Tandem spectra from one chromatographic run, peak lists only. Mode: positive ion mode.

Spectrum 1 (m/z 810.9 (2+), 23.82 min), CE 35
big peaks (>20%) | 679.9 680.6 736.7 737.6
mid-size peaks (5-20%) | 665.9 666.6 722.7 788.1 1164.5 1165.6

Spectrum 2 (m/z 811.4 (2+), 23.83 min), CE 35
big peaks (>20%) | 680.1 736.7 737.6
mid-size peaks (5-20%) | 666.6 681.1 722.4 723.2 787.9 1164.6 1165.7

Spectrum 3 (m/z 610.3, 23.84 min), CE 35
big peaks (>20%) | 397.2 398.3 448.3 449.3 577.3
mid-size peaks (5-20%) | 195.1 365.4 368.3 436.2 578.2

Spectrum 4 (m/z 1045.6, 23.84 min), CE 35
big peaks (>20%) | 429.3 591.2 737.3 883.2
mid-size peaks (5-20%) | 817.3 833.6 835.1 866.3 1009.3 1026.5

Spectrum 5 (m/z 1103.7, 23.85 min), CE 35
big peaks (>20%) | 665.4 666.4 1043.5 1044.4 1083.6
mid-size peaks (5-20%) | 485.4 647.4 892.5 893.4 1084.6

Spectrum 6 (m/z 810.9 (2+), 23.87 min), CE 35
big peaks (>20%) | 666.6 680.1 681.1 722.7 736.4 737.1 788.2 1164.7
mid-size peaks (5-20%) | 665.8 1165.6

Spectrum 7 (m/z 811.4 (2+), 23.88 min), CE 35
big peaks (>20%) | 666.1 679.8 680.6 722.6 736.4 737.1 1164.6
mid-size peaks (5-20%) | 787.9 788.5 1165.6

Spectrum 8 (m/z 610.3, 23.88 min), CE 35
big peaks (>20%) | 397.3 398.3 448.3 449.3 577.4
mid-size peaks (5-20%) | 195.1 365.3 368.3 436.2 578.4

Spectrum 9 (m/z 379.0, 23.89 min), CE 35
big peaks (>20%) | 310.0 312.1
mid-size peaks (5-20%) | 311.0

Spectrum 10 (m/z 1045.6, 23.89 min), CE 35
big peaks (>20%) | 411.3 429.4 607.6 737.4 835.3 865.3 866.0 882.9 883.6 990.7

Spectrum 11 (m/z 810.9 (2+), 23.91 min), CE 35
big peaks (>20%) | 680.1 722.7 736.4 737.1 788.2 1164.6
mid-size peaks (5-20%) | 665.9 666.6 681.1 1165.6

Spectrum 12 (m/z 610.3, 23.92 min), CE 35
big peaks (>20%) | 397.3 398.3 448.3 449.3 577.4
mid-size peaks (5-20%) | 195.1 236.2 365.2 368.3 436.2

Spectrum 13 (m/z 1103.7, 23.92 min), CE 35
big peaks (>20%) | 665.3 666.4 1043.4
mid-size peaks (5-20%) | 485.3 486.3 647.4 892.5 1044.5 1083.6 1084.7

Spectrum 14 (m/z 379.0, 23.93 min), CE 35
big peaks (>20%) | 310.0 312.0
mid-size peaks (5-20%) | 311.1

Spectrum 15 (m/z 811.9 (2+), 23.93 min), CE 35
big peaks (>20%) | 666.1 679.9 680.6 736.4 737.1 1164.6
mid-size peaks (5-20%) | 722.6 788.0 788.7 1165.6

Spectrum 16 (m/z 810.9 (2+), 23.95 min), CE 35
big peaks (>20%) | 680.0 736.7
mid-size peaks (5-20%) | 666.1 681.0 722.6 737.6 788.2 1065.5 1164.6 1165.6

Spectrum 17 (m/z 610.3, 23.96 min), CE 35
big peaks (>20%) | 397.3 398.3 448.2 449.3 577.4
mid-size peaks (5-20%) | 195.1 365.3 368.3 436.2 578.4

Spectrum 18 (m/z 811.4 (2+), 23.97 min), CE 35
big peaks (>20%) | 679.9 680.5 736.7
mid-size peaks (5-20%) | 665.9 722.7 737.7 788.2 1065.6 1164.6 1165.7

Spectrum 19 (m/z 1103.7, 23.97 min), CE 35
big peaks (>20%) | 665.4 666.4 1043.4
mid-size peaks (5-20%) | 485.3 486.3 647.4 648.3 1044.5 1083.7 1084.7

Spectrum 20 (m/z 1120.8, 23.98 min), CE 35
big peaks (>20%) | 665.2 666.4 1044.5 1084.7 1102.5
mid-size peaks (5-20%) | 892.1 893.4 973.9 1101.5 1103.6

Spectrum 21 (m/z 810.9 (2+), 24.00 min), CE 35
big peaks (>20%) | 666.1 680.1 736.4 737.0 737.6 1164.5
mid-size peaks (5-20%) | 681.1 787.9 1165.6 1221.7

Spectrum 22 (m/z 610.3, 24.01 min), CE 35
big peaks (>20%) | 397.3 398.3 448.3 449.3 577.3
mid-size peaks (5-20%) | 195.1 236.2 365.2 368.2 436.2

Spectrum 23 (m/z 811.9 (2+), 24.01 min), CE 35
big peaks (>20%) | 680.1 736.7 788.2
mid-size peaks (5-20%) | 666.1 681.0 737.6 793.5 1065.5 1164.5 1165.6

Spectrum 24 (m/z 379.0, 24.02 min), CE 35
big peaks (>20%) | 310.0 312.1
mid-size peaks (5-20%) | 311.1

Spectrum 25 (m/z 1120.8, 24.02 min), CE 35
big peaks (>20%) | 666.3 1044.5 1084.7 1101.8 1102.5
mid-size peaks (5-20%) | 485.2 665.3 667.4 893.3 1045.8

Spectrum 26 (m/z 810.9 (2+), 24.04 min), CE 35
big peaks (>20%) | 680.1 722.8 736.6 737.6 1164.5
mid-size peaks (5-20%) | 665.8 681.0 788.6 1165.6 1221.6

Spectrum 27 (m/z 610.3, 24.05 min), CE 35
big peaks (>20%) | 397.4 398.3 448.3 449.3 577.4
mid-size peaks (5-20%) | 195.1 236.1 365.3 368.2 436.3

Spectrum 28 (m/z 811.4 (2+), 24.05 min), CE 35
big peaks (>20%) | 679.8 680.5 736.6
mid-size peaks (5-20%) | 666.0 666.6 723.2 737.6 788.1 1164.5 1165.5

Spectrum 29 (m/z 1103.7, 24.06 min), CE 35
big peaks (>20%) | 665.4 666.4 1043.6 1083.7
mid-size peaks (5-20%) | 485.4 486.4 647.4 892.5 1044.5 1084.7

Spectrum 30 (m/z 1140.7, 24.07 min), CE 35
big peaks (>20%) | 1081.6 1082.7 1083.8 1121.7 1122.8
mid-size peaks (5-20%) | 1010.5 1084.8 1123.8
small peaks (<5%) | 1053.7 1111.6

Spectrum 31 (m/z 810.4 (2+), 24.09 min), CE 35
big peaks (>20%) | 679.9 680.6 736.6 737.6
mid-size peaks (5-20%) | 665.9 722.4 788.0 1065.6 1164.5 1165.6

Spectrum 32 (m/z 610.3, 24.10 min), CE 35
big peaks (>20%) | 397.3 398.4 448.2 449.2 577.4
mid-size peaks (5-20%) | 195.2 365.3 368.3 436.2 578.4

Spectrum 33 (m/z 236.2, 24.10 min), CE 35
big peaks (>20%) | 86.1
mid-size peaks (5-20%) | 87.1

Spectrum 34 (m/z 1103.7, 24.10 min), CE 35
big peaks (>20%) | 647.3 665.4 666.4 1043.4 1044.5 1083.7
mid-size peaks (5-20%) | 485.4 486.4 607.3 667.4

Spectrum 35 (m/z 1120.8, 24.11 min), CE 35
big peaks (>20%) | 665.5 666.4 892.9 1044.4 1101.6 1102.5
mid-size peaks (5-20%) | 648.5 892.2 1045.9 1084.6

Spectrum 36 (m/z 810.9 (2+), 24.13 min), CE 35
big peaks (>20%) | 680.1 736.7 737.6 1164.6
mid-size peaks (5-20%) | 665.9 666.6 681.1 723.2 788.0 1165.6

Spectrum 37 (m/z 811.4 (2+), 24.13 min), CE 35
big peaks (>20%) | 666.1 679.9 680.6 722.7 736.5 737.1 788.1 1164.6
mid-size peaks (5-20%) | 1065.5 1165.6

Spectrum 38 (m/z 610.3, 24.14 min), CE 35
big peaks (>20%) | 397.3 398.3 448.3 449.3 577.3
mid-size peaks (5-20%) | 195.1 365.3 368.3 436.3 578.3

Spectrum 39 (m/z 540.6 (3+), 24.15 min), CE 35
big peaks (>20%) | 736.4 737.1
mid-size peaks (5-20%) | 482.0 491.5 498.5 509.7 680.2 737.9
small peaks (<5%) | 497.8 626.4

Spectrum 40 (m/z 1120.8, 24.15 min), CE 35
big peaks (>20%) | 665.5 666.5 1044.5 1101.4 1102.4
mid-size peaks (5-20%) | 893.3 1045.4 1084.5 1103.2 1103.8

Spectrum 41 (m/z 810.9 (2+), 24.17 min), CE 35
big peaks (>20%) | 680.1 736.6
mid-size peaks (5-20%) | 666.1 681.1 723.1 737.6 788.1 1164.6 1165.5 1221.7

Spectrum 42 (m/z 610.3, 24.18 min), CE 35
big peaks (>20%) | 397.3 398.3 448.2 449.3 577.4
mid-size peaks (5-20%) | 195.1 236.2 365.3 368.2 436.1

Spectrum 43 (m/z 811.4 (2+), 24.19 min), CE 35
big peaks (>20%) | 680.1 736.4 737.1 788.7 1164.6
mid-size peaks (5-20%) | 666.7 681.0 722.7 1165.6 1221.6

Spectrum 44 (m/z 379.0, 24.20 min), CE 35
big peaks (>20%) | 310.0 312.0
mid-size peaks (5-20%) | 311.0

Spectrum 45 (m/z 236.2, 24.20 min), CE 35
big peaks (>20%) | 86.1
mid-size peaks (5-20%) | 87.0

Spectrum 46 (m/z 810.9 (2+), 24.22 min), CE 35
big peaks (>20%) | 666.1 680.1 681.1 722.7 736.4 737.2 1164.6
mid-size peaks (5-20%) | 787.9 1065.6 1165.7

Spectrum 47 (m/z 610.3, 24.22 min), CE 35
big peaks (>20%) | 397.3 398.3 448.3 449.3
mid-size peaks (5-20%) | 195.1 236.3 365.3 396.6 436.2 577.3

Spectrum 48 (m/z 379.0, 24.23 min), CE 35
big peaks (>20%) | 310.0 312.0
mid-size peaks (5-20%) | 311.0

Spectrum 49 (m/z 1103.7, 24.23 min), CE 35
big peaks (>20%) | 647.3 665.3 666.3 1043.5 1044.5 1083.6
mid-size peaks (5-20%) | 485.4 486.4 892.5 1084.7

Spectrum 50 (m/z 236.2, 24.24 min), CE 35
big peaks (>20%) | 86.0
mid-size peaks (5-20%) | 87.0

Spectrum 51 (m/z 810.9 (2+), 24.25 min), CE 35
big peaks (>20%) | 680.1 736.7 1164.5
mid-size peaks (5-20%) | 666.2 681.2 722.6 737.6 788.2 1065.6 1165.6

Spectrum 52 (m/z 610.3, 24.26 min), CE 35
big peaks (>20%) | 397.3 398.3 448.2 449.3 577.3
mid-size peaks (5-20%) | 195.2 365.2 368.3 436.3 578.4

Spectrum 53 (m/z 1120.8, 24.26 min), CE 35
big peaks (>20%) | 665.4 666.3 1044.5 1084.8 1101.5 1102.5
mid-size peaks (5-20%) | 486.1 648.5 893.0 1045.7

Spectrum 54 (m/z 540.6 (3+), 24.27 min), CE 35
big peaks (>20%) | 736.4 737.1
mid-size peaks (5-20%) | 491.4 492.1 498.0 509.9 525.3 526.1 738.3
small peaks (<5%) | 680.0

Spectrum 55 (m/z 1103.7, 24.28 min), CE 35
big peaks (>20%) | 665.3 666.4 1043.6 1083.7
mid-size peaks (5-20%) | 485.4 486.4 647.4 892.5 1044.5 1084.7

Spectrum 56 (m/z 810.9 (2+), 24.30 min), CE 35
big peaks (>20%) | 666.1 679.8 680.5 722.7 736.4 737.1 788.1 1164.6
mid-size peaks (5-20%) | 793.1 1165.6

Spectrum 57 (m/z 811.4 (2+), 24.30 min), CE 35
big peaks (>20%) | 666.2 680.1 736.4 737.0 737.6 1164.6 1165.5
mid-size peaks (5-20%) | 681.1 723.2 787.8

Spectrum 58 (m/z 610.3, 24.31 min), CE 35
big peaks (>20%) | 397.3 398.3 448.3 449.3 577.4
mid-size peaks (5-20%) | 195.1 236.2 365.3 368.2 436.2

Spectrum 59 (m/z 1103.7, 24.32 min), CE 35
big peaks (>20%) | 665.4 666.4 1043.6
mid-size peaks (5-20%) | 486.3 607.4 647.6 892.4 1044.5 1083.6 1084.6

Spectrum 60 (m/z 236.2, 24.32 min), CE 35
big peaks (>20%) | 86.0
mid-size peaks (5-20%) | 87.1

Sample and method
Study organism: Solanum melongena
Mass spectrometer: LTQ-FT (Thermo Fisher Scientific)
Sample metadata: organism: Solanum melongena; cultivar: Senryounigou; tissue: flesh of fruit
Data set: Comparison of metabolites among eggplant fruit tissues
